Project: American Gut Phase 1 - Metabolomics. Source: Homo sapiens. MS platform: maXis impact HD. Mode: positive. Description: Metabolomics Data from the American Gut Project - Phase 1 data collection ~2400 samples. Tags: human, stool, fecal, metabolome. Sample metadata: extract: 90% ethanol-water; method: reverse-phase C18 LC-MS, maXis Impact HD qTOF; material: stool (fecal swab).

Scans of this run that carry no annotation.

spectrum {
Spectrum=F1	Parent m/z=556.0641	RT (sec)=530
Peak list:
117.090 = 100
175.134 = 79
81.030 = 39
99.080 = 39
233.176 = 33
244.159 = 30
186.124 = 27
157.103 = 16
554.430 = 16
302.211 = 15
487.333 = 15
552.522 = 14
215.123 = 11
115.079 = 11
227.199 = 11
118.086 = 10
158.087 = 10
166.127 = 10
}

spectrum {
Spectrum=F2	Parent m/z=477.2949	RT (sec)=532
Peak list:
98.984 = 100
435.354 = 13
421.231 = 10
116.995 = 10
267.175 = 10
436.368 = 6
253.042 = 6
268.185 = 4
365.168 = 4
475.401 = 4
472.379 = 4
251.038 = 3
153.072 = 3
309.103 = 3
135.114 = 3
327.122 = 3
161.080 = 3
437.378 = 3
}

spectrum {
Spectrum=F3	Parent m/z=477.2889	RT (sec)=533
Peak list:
98.983 = 100
267.171 = 14
116.994 = 11
436.358 = 7
435.362 = 6
253.043 = 6
365.166 = 3
80.992 = 3
309.111 = 2
411.329 = 2
}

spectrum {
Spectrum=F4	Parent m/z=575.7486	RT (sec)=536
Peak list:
117.090 = 100
175.132 = 80
186.124 = 49
233.173 = 48
244.164 = 39
115.074 = 26
215.148 = 20
573.362 = 20
81.030 = 19
157.121 = 17
99.082 = 16
572.008 = 14
390.259 = 13
313.196 = 13
308.981 = 12
159.138 = 12
177.121 = 12
82.038 = 11
}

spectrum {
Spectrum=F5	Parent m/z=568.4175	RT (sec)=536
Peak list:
117.088 = 100
282.278 = 94
310.311 = 92
565.566 = 73
175.132 = 46
283.282 = 44
566.568 = 38
311.311 = 30
299.304 = 26
327.337 = 19
166.130 = 16
281.294 = 16
108.085 = 13
233.174 = 13
87.043 = 12
137.105 = 9
312.310 = 9
101.054 = 8
}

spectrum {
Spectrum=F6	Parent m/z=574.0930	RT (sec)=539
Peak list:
117.090 = 100
175.132 = 35
186.122 = 34
233.174 = 30
291.216 = 23
215.145 = 20
115.073 = 15
81.031 = 14
99.078 = 13
137.108 = 12
87.043 = 10
331.213 = 10
571.415 = 8
244.164 = 8
146.114 = 7
157.126 = 7
349.257 = 6
204.155 = 6
}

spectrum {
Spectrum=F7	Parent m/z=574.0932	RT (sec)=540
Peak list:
117.091 = 100
215.145 = 46
175.135 = 43
233.175 = 30
146.114 = 22
186.124 = 21
115.074 = 19
81.032 = 19
204.156 = 18
273.183 = 16
87.043 = 14
99.080 = 12
291.215 = 11
244.173 = 10
572.027 = 9
166.130 = 8
255.154 = 8
429.276 = 7
}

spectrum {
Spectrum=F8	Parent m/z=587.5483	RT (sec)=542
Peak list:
587.552 = 100
585.403 = 23
558.010 = 11
175.135 = 9
585.472 = 9
185.118 = 8
218.154 = 7
117.091 = 7
585.542 = 7
308.310 = 7
157.123 = 7
418.072 = 6
146.110 = 6
108.088 = 5
233.175 = 5
331.964 = 5
164.059 = 5
421.252 = 5
}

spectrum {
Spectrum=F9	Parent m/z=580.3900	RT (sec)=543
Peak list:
580.390 = 100
117.089 = 50
186.122 = 31
310.306 = 23
227.202 = 22
255.236 = 21
296.255 = 18
239.915 = 18
215.143 = 17
559.464 = 17
302.204 = 16
175.132 = 16
234.155 = 14
265.264 = 14
197.068 = 13
233.170 = 12
228.208 = 12
327.338 = 12
}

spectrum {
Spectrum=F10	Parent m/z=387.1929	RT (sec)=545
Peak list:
387.197 = 100
385.253 = 24
341.196 = 18
217.159 = 8
133.047 = 7
171.052 = 7
225.054 = 7
227.098 = 7
284.142 = 7
371.202 = 6
223.072 = 6
175.092 = 6
83.086 = 6
342.049 = 6
339.342 = 5
340.354 = 5
283.141 = 5
351.209 = 5
}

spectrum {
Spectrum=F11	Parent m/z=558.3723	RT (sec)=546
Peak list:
558.380 = 100
124.086 = 42
87.048 = 24
555.431 = 23
294.250 = 21
158.969 = 21
414.255 = 20
503.326 = 20
190.902 = 19
555.520 = 18
556.354 = 18
189.129 = 18
511.360 = 17
125.085 = 17
556.510 = 17
101.096 = 16
128.111 = 15
199.093 = 15
}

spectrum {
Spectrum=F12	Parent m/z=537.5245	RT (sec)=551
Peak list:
282.278 = 100
198.910 = 28
283.280 = 18
299.307 = 17
199.910 = 17
535.332 = 17
87.043 = 15
281.292 = 15
315.023 = 11
519.318 = 11
183.197 = 10
535.382 = 9
327.205 = 9
535.162 = 9
300.991 = 8
350.091 = 8
311.292 = 8
283.251 = 8
}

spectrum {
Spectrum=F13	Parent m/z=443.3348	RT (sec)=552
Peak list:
443.334 = 100
107.091 = 25
149.025 = 20
232.138 = 18
225.036 = 17
382.063 = 15
139.076 = 14
188.008 = 14
441.294 = 14
262.266 = 13
83.086 = 12
359.013 = 12
439.838 = 12
272.159 = 11
247.930 = 10
117.094 = 9
325.230 = 9
376.789 = 9
}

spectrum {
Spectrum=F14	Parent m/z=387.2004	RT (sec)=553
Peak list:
387.197 = 100
385.257 = 23
147.115 = 14
225.040 = 11
340.341 = 10
341.202 = 7
223.061 = 6
384.285 = 6
161.132 = 6
209.144 = 6
299.067 = 6
175.077 = 5
232.173 = 5
283.255 = 5
372.235 = 5
283.151 = 5
385.370 = 4
}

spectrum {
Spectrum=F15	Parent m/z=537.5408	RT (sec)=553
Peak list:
537.535 = 100
282.278 = 73
198.908 = 29
283.264 = 23
283.280 = 23
299.313 = 18
355.072 = 13
133.085 = 13
266.266 = 13
300.311 = 11
371.099 = 11
225.040 = 10
87.044 = 10
227.036 = 10
214.881 = 9
299.059 = 9
124.086 = 8
256.240 = 8
}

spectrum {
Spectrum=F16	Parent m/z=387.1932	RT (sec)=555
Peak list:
385.255 = 100
341.195 = 25
175.127 = 23
165.078 = 18
110.068 = 17
338.344 = 15
339.334 = 15
384.284 = 15
342.200 = 12
315.113 = 11
327.212 = 11
385.332 = 11
350.385 = 11
195.183 = 10
187.144 = 9
384.652 = 9
}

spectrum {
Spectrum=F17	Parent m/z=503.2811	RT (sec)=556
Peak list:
503.285 = 100
501.340 = 15
175.132 = 14
457.276 = 9
95.085 = 8
447.918 = 8
88.046 = 7
137.084 = 7
334.990 = 7
424.231 = 6
153.089 = 6
110.070 = 6
267.241 = 6
415.228 = 5
137.105 = 5
399.226 = 5
458.288 = 5
501.420 = 4
}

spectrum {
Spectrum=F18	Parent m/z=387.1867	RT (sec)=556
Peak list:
385.266 = 100
341.197 = 41
385.186 = 25
112.112 = 23
294.712 = 17
369.056 = 16
342.200 = 15
}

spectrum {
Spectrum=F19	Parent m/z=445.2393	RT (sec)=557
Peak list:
445.243 = 100
443.333 = 92
399.232 = 12
146.109 = 11
356.300 = 11
175.132 = 10
225.040 = 10
133.096 = 9
178.051 = 9
313.938 = 9
427.224 = 9
166.094 = 9
149.129 = 8
225.105 = 8
164.109 = 7
134.092 = 7
341.187 = 6
443.031 = 5
}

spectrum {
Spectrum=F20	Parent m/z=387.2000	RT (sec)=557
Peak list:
387.200 = 100
385.256 = 21
330.771 = 11
385.345 = 11
385.286 = 11
217.107 = 9
385.199 = 8
300.157 = 8
206.205 = 7
303.299 = 7
301.192 = 6
322.330 = 6
381.451 = 6
225.044 = 6
369.049 = 6
171.117 = 5
339.348 = 5
341.198 = 5
}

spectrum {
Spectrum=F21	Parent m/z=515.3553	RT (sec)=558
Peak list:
515.360 = 100
98.984 = 27
84.044 = 19
513.510 = 12
435.381 = 9
159.119 = 9
512.404 = 8
367.804 = 7
273.252 = 7
181.950 = 6
513.190 = 6
513.307 = 6
79.021 = 5
227.201 = 5
270.241 = 5
299.064 = 5
347.182 = 5
431.350 = 5
}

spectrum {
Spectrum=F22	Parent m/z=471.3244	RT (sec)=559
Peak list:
471.329 = 100
468.549 = 9
469.318 = 8
84.041 = 7
98.981 = 6
423.389 = 6
130.050 = 6
147.102 = 6
357.286 = 6
81.071 = 6
332.309 = 6
414.236 = 6
201.206 = 5
263.174 = 4
376.751 = 4
455.022 = 4
469.455 = 4
365.050 = 4
}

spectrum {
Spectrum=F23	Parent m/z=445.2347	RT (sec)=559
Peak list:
443.329 = 100
307.330 = 31
275.050 = 23
415.379 = 23
146.109 = 23
179.112 = 23
429.097 = 23
175.130 = 21
329.229 = 19
399.225 = 16
382.429 = 15
244.170 = 14
227.041 = 13
400.236 = 13
404.976 = 13
429.037 = 13
438.658 = 13
233.174 = 13
}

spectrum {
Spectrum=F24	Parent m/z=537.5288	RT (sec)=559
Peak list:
282.280 = 100
537.534 = 45
281.299 = 32
198.908 = 29
299.305 = 20
283.277 = 17
438.334 = 15
87.044 = 13
199.904 = 12
327.204 = 12
173.115 = 11
184.937 = 9
160.127 = 8
284.160 = 8
255.235 = 8
97.098 = 7
180.898 = 7
157.120 = 7
}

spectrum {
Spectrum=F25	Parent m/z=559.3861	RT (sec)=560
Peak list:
559.381 = 100
124.087 = 20
87.046 = 14
557.512 = 13
454.774 = 12
137.104 = 11
557.375 = 11
316.200 = 11
355.203 = 10
361.273 = 10
298.974 = 8
390.964 = 8
406.366 = 8
461.416 = 8
557.474 = 8
499.527 = 8
539.352 = 8
557.347 = 8
}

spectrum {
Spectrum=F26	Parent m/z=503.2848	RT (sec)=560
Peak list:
503.282 = 100
501.336 = 24
457.274 = 18
240.757 = 13
415.243 = 9
302.301 = 9
217.084 = 8
410.116 = 8
501.385 = 8
175.128 = 7
323.069 = 7
402.954 = 6
485.305 = 6
123.010 = 6
190.898 = 6
357.182 = 6
501.291 = 6
444.717 = 6
}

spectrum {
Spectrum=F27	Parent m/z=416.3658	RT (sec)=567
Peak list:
416.367 = 100
151.075 = 32
191.106 = 20
152.079 = 7
119.085 = 7
164.089 = 6
177.093 = 6
270.789 = 6
350.345 = 6
233.734 = 5
85.066 = 5
153.080 = 4
103.036 = 4
400.792 = 4
123.063 = 4
190.131 = 4
397.278 = 3
329.161 = 3
}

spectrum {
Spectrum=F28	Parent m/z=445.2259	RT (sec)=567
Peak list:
443.334 = 100
443.300 = 68
139.081 = 35
399.233 = 31
400.244 = 29
429.810 = 26
278.913 = 22
403.313 = 19
161.135 = 16
137.131 = 16
275.079 = 16
265.210 = 15
406.123 = 14
382.826 = 13
338.661 = 13
}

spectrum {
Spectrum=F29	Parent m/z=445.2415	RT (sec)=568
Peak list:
445.241 = 100
443.331 = 52
87.039 = 9
89.062 = 9
249.186 = 9
399.237 = 8
149.044 = 7
442.449 = 7
341.198 = 7
342.191 = 6
359.029 = 6
360.045 = 6
235.117 = 6
239.148 = 6
166.096 = 6
225.039 = 5
189.075 = 5
181.155 = 5
}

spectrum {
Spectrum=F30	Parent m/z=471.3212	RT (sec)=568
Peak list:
471.327 = 100
297.214 = 11
469.215 = 9
185.887 = 8
314.826 = 7
334.936 = 7
339.102 = 7
469.445 = 7
469.373 = 6
313.219 = 6
425.247 = 5
454.454 = 5
290.938 = 5
379.331 = 5
}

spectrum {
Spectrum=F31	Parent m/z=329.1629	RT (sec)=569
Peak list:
327.347 = 100
327.225 = 85
80.946 = 83
243.871 = 72
327.210 = 67
185.096 = 60
225.105 = 53
311.309 = 53
290.822 = 45
}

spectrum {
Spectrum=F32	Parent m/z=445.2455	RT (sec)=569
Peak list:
443.331 = 100
443.303 = 64
399.226 = 26
107.963 = 20
402.147 = 13
109.104 = 13
203.147 = 11
371.228 = 11
309.803 = 10
402.912 = 9
104.993 = 8
276.942 = 8
162.136 = 8
358.991 = 8
359.029 = 8
440.745 = 8
443.263 = 7
342.197 = 7
}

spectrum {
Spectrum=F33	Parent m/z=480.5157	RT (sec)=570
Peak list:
480.518 = 100
98.983 = 17
283.168 = 7
256.262 = 7
233.170 = 5
83.086 = 5
282.292 = 5
312.134 = 5
145.089 = 5
228.202 = 5
269.183 = 5
275.107 = 5
465.774 = 5
258.223 = 4
359.226 = 4
436.267 = 4
465.372 = 4
310.822 = 4
}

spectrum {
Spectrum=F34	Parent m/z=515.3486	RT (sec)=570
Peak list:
84.044 = 100
98.983 = 94
513.535 = 65
513.345 = 58
275.110 = 56
235.174 = 50
81.030 = 47
511.022 = 47
435.361 = 45
436.360 = 42
342.916 = 40
512.419 = 40
190.158 = 37
342.762 = 37
512.517 = 37
151.092 = 35
285.311 = 35
274.128 = 34
}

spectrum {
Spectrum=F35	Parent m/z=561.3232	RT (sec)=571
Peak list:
559.381 = 100
561.324 = 98
282.278 = 57
310.313 = 53
559.516 = 27
515.313 = 15
558.350 = 13
117.087 = 12
299.308 = 12
457.278 = 12
124.088 = 11
309.336 = 10
290.828 = 10
294.181 = 10
558.387 = 10
98.988 = 9
95.083 = 8
101.101 = 8
}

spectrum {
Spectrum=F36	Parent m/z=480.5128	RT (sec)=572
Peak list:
480.518 = 100
98.985 = 14
87.041 = 6
438.179 = 4
478.391 = 4
186.184 = 3
253.180 = 3
125.969 = 3
466.669 = 3
133.088 = 3
143.068 = 3
237.104 = 3
384.450 = 3
219.202 = 2
284.289 = 2
311.192 = 2
337.230 = 2
125.096 = 2
}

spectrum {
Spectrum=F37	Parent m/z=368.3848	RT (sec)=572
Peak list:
349.317 = 100
183.185 = 65
133.084 = 48
184.165 = 43
214.213 = 43
239.060 = 38
279.147 = 33
303.187 = 33
}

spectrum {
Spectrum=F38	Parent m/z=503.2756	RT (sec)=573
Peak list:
503.283 = 100
429.703 = 12
185.062 = 11
457.278 = 10
501.376 = 9
87.039 = 6
412.108 = 6
458.281 = 6
458.344 = 6
387.375 = 6
233.162 = 5
333.262 = 5
429.079 = 5
399.231 = 5
174.949 = 5
407.148 = 5
501.325 = 4
}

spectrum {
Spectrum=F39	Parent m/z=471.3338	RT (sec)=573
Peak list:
471.327 = 100
300.220 = 13
98.983 = 12
354.300 = 11
171.140 = 10
455.051 = 10
446.802 = 10
444.408 = 9
468.559 = 8
468.533 = 8
469.311 = 8
177.112 = 7
371.149 = 7
387.098 = 7
469.354 = 6
455.288 = 6
469.244 = 6
}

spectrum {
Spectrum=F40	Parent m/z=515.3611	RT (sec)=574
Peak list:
84.044 = 100
512.510 = 73
435.365 = 60
269.168 = 56
98.980 = 48
99.074 = 44
133.084 = 44
186.126 = 38
284.259 = 38
301.283 = 36
513.311 = 34
476.479 = 33
512.377 = 33
84.029 = 32
494.407 = 32
351.227 = 30
513.242 = 27
513.408 = 26
}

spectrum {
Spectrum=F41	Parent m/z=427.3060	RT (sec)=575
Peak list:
427.303 = 100
425.186 = 11
425.337 = 9
95.085 = 7
205.195 = 6
344.755 = 6
407.360 = 6
349.299 = 5
365.161 = 5
165.091 = 5
424.837 = 5
277.183 = 5
425.280 = 4
425.391 = 4
}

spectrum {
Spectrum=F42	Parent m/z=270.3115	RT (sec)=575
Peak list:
270.314 = 100
251.178 = 10
}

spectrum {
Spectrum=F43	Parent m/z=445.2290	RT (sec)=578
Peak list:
443.329 = 100
341.193 = 26
443.388 = 20
443.259 = 19
125.056 = 18
126.058 = 18
167.055 = 17
136.082 = 15
227.025 = 15
386.252 = 12
195.131 = 10
267.239 = 9
342.338 = 9
342.776 = 9
399.241 = 9
325.031 = 8
}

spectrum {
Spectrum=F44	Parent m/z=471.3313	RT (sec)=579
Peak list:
471.328 = 100
469.308 = 12
152.146 = 8
203.149 = 7
232.127 = 7
468.223 = 6
469.360 = 6
133.103 = 6
391.294 = 6
183.155 = 5
212.181 = 5
407.369 = 5
468.417 = 5
117.957 = 5
353.155 = 5
406.244 = 5
425.316 = 4
265.243 = 4
}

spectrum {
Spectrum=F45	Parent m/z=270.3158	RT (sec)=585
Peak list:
270.318 = 100
208.074 = 7
97.063 = 7
151.034 = 6
150.089 = 5
}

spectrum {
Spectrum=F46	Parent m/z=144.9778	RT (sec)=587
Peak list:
121.965 = 100
131.960 = 19
121.915 = 6
}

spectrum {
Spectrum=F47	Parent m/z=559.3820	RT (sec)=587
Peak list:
559.381 = 100
515.322 = 19
117.090 = 10
557.380 = 10
457.275 = 8
547.355 = 8
165.087 = 6
87.045 = 6
500.294 = 6
556.382 = 5
124.085 = 5
442.933 = 5
284.286 = 5
146.118 = 5
458.288 = 5
474.273 = 5
469.304 = 4
557.493 = 4
}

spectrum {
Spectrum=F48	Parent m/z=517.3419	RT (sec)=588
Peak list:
515.355 = 100
515.314 = 26
517.338 = 21
84.043 = 13
75.954 = 7
479.346 = 6
469.307 = 5
115.073 = 5
197.141 = 5
258.192 = 4
117.091 = 4
157.125 = 4
514.503 = 4
321.185 = 4
422.241 = 4
98.983 = 3
406.307 = 3
142.060 = 3
}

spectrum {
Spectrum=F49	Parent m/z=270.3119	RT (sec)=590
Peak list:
211.176 = 100
202.132 = 62
92.052 = 53
209.077 = 42
186.054 = 40
}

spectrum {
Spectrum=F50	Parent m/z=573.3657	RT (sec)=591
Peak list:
573.364 = 100
571.428 = 55
170.953 = 13
266.167 = 13
570.883 = 13
532.999 = 13
239.122 = 12
257.016 = 12
456.267 = 12
229.148 = 12
571.244 = 12
458.274 = 11
515.551 = 11
570.412 = 11
207.075 = 11
227.200 = 11
302.293 = 11
431.015 = 11
}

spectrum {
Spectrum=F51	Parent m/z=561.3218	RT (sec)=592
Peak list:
561.317 = 100
559.380 = 98
559.513 = 39
282.279 = 31
515.321 = 16
87.044 = 13
393.049 = 10
457.280 = 9
545.277 = 9
310.314 = 9
400.238 = 9
458.284 = 6
261.225 = 6
479.332 = 6
518.974 = 6
187.072 = 5
311.291 = 5
390.992 = 5
}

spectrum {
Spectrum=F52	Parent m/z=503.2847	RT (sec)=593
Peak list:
503.282 = 100
501.343 = 11
459.353 = 6
354.266 = 6
203.026 = 5
154.064 = 5
303.114 = 4
336.066 = 4
457.280 = 4
501.386 = 4
98.983 = 4
281.060 = 4
464.983 = 4
399.243 = 4
439.849 = 4
500.487 = 3
245.206 = 3
360.328 = 3
}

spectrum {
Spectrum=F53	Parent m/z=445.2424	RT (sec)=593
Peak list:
445.240 = 100
443.327 = 28
443.303 = 23
402.112 = 9
371.225 = 8
95.087 = 7
367.338 = 7
236.056 = 5
399.250 = 5
377.987 = 5
89.059 = 4
345.197 = 4
183.063 = 4
405.076 = 4
428.357 = 4
}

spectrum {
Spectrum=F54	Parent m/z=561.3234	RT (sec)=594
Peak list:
559.382 = 100
561.319 = 85
515.316 = 17
559.528 = 16
282.285 = 11
559.222 = 8
207.065 = 5
311.292 = 5
558.583 = 5
499.805 = 5
125.083 = 4
221.108 = 4
308.297 = 4
376.174 = 4
516.331 = 4
151.925 = 4
264.264 = 4
396.960 = 4
}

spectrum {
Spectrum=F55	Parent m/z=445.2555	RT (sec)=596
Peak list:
443.337 = 100
443.300 = 82
399.234 = 38
400.244 = 17
133.085 = 11
353.230 = 11
426.394 = 11
358.195 = 10
424.985 = 10
213.052 = 10
341.198 = 10
275.889 = 9
411.070 = 9
441.342 = 9
443.512 = 8
187.148 = 8
443.223 = 8
}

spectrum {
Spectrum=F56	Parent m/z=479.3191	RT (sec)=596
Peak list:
479.322 = 100
98.984 = 48
175.114 = 11
435.348 = 9
330.976 = 8
85.100 = 7
267.176 = 7
158.957 = 7
291.112 = 7
191.108 = 6
123.119 = 6
433.310 = 6
440.997 = 6
476.276 = 6
312.156 = 6
463.712 = 6
421.226 = 5
476.309 = 5
}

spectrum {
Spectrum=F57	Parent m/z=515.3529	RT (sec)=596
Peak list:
515.353 = 100
513.334 = 15
513.383 = 9
500.372 = 7
95.048 = 6
456.299 = 6
471.312 = 6
206.915 = 5
228.231 = 5
171.140 = 4
117.088 = 4
350.089 = 4
512.540 = 4
84.042 = 3
344.223 = 3
364.258 = 3
413.252 = 3
428.265 = 3
}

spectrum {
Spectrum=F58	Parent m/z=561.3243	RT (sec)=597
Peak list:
561.327 = 100
559.381 = 82
559.514 = 23
310.310 = 14
457.289 = 11
559.327 = 9
165.088 = 7
282.285 = 7
485.930 = 6
558.560 = 6
124.090 = 5
201.164 = 5
421.128 = 5
479.322 = 5
559.196 = 5
264.267 = 4
311.187 = 4
543.490 = 4
}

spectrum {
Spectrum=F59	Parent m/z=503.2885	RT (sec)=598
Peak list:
503.282 = 100
457.275 = 14
251.012 = 8
501.373 = 6
501.266 = 5
275.083 = 5
213.186 = 5
442.245 = 5
501.342 = 5
205.191 = 5
416.673 = 5
335.209 = 5
166.082 = 4
347.184 = 4
457.967 = 4
498.221 = 4
338.000 = 3
458.180 = 3
}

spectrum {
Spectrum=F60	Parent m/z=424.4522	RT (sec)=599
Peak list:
424.454 = 100
195.121 = 7
90.978 = 6
200.202 = 6
201.215 = 5
323.223 = 4
221.156 = 4
366.984 = 4
223.118 = 4
422.207 = 3
172.170 = 3
239.109 = 3
240.152 = 3
379.296 = 3
422.340 = 3
422.310 = 3
190.905 = 2
267.145 = 2
}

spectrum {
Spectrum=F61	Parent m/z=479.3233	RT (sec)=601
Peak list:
479.323 = 100
98.984 = 48
436.372 = 13
169.087 = 10
124.938 = 9
184.888 = 9
346.971 = 9
435.368 = 8
254.211 = 7
267.169 = 7
476.982 = 7
244.076 = 7
138.908 = 7
420.175 = 6
433.205 = 6
345.244 = 6
463.991 = 6
213.144 = 6
}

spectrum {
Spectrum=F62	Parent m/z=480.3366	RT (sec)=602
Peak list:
421.258 = 100
310.935 = 60
242.932 = 51
133.089 = 48
98.985 = 46
283.255 = 46
366.755 = 46
273.163 = 45
247.088 = 37
268.300 = 37
141.165 = 35
313.021 = 35
142.063 = 34
147.103 = 34
431.304 = 34
374.148 = 32
124.937 = 29
419.371 = 29
}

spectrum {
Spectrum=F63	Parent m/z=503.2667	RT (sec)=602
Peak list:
501.384 = 100
501.312 = 87
457.280 = 46
204.186 = 42
469.230 = 41
196.966 = 38
411.248 = 38
311.181 = 37
500.450 = 35
318.188 = 31
436.972 = 31
458.273 = 31
216.881 = 29
342.186 = 28
350.318 = 28
475.196 = 28
168.072 = 26
499.477 = 26
}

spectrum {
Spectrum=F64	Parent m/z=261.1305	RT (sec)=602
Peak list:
261.132 = 100
205.123 = 7
107.966 = 6
118.066 = 5
99.044 = 5
244.103 = 4
}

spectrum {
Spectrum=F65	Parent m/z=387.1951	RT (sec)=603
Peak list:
387.197 = 100
385.261 = 19
341.194 = 7
384.988 = 5
117.088 = 4
371.198 = 4
185.022 = 4
232.148 = 4
231.127 = 3
340.355 = 3
339.347 = 3
370.335 = 3
262.938 = 2
}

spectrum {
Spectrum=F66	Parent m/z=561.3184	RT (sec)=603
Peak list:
559.379 = 100
559.520 = 39
515.315 = 13
281.293 = 10
283.294 = 5
165.067 = 5
292.830 = 5
310.313 = 5
175.130 = 5
124.087 = 5
425.249 = 5
517.812 = 5
559.709 = 4
521.244 = 4
557.887 = 4
299.302 = 4
546.531 = 4
133.082 = 4
}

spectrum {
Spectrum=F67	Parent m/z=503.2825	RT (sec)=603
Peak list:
503.288 = 100
501.356 = 15
458.283 = 7
169.104 = 6
357.186 = 6
463.843 = 6
443.338 = 5
486.356 = 5
155.107 = 5
384.921 = 4
475.274 = 4
80.947 = 4
371.247 = 4
433.284 = 4
335.083 = 4
383.250 = 4
501.031 = 4
447.261 = 3
}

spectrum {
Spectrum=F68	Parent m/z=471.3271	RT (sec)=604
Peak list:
471.329 = 100
468.415 = 15
468.324 = 11
469.307 = 8
281.138 = 7
400.952 = 7
85.100 = 7
305.054 = 7
81.062 = 7
123.114 = 7
450.355 = 6
147.057 = 6
156.111 = 6
427.170 = 6
366.316 = 6
412.413 = 5
298.995 = 5
215.161 = 4
}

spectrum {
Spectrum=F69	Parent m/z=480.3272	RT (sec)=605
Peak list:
480.326 = 100
226.951 = 40
124.938 = 35
100.989 = 34
400.788 = 34
199.097 = 22
437.350 = 20
323.253 = 18
339.328 = 18
}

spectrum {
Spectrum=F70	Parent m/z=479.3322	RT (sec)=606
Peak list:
98.984 = 100
435.357 = 30
325.004 = 27
267.173 = 19
311.077 = 19
312.309 = 19
329.137 = 17
477.257 = 16
210.928 = 15
463.406 = 15
116.994 = 14
181.000 = 14
459.274 = 14
149.107 = 13
433.208 = 13
142.900 = 12
82.940 = 12
277.061 = 12
}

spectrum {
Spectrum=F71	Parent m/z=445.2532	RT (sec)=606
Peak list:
443.295 = 100
399.234 = 65
443.337 = 50
232.989 = 19
400.242 = 16
237.142 = 15
258.060 = 12
432.100 = 12
124.076 = 11
165.104 = 11
341.195 = 11
198.971 = 10
374.979 = 9
}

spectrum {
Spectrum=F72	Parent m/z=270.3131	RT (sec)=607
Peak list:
270.316 = 100
254.251 = 6
85.100 = 6
252.182 = 5
101.042 = 4
226.254 = 3
191.991 = 3
101.117 = 3
}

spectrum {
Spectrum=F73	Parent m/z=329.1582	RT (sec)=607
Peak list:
329.157 = 100
297.169 = 11
283.149 = 10
182.084 = 8
263.881 = 6
327.141 = 6
284.142 = 5
310.280 = 4
}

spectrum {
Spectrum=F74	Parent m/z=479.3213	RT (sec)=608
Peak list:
479.326 = 100
98.983 = 15
311.134 = 7
435.361 = 6
116.989 = 5
158.960 = 5
267.171 = 4
311.294 = 4
282.277 = 4
311.178 = 4
124.935 = 4
146.912 = 4
310.089 = 4
447.370 = 3
458.983 = 3
476.997 = 3
436.985 = 3
451.212 = 3
}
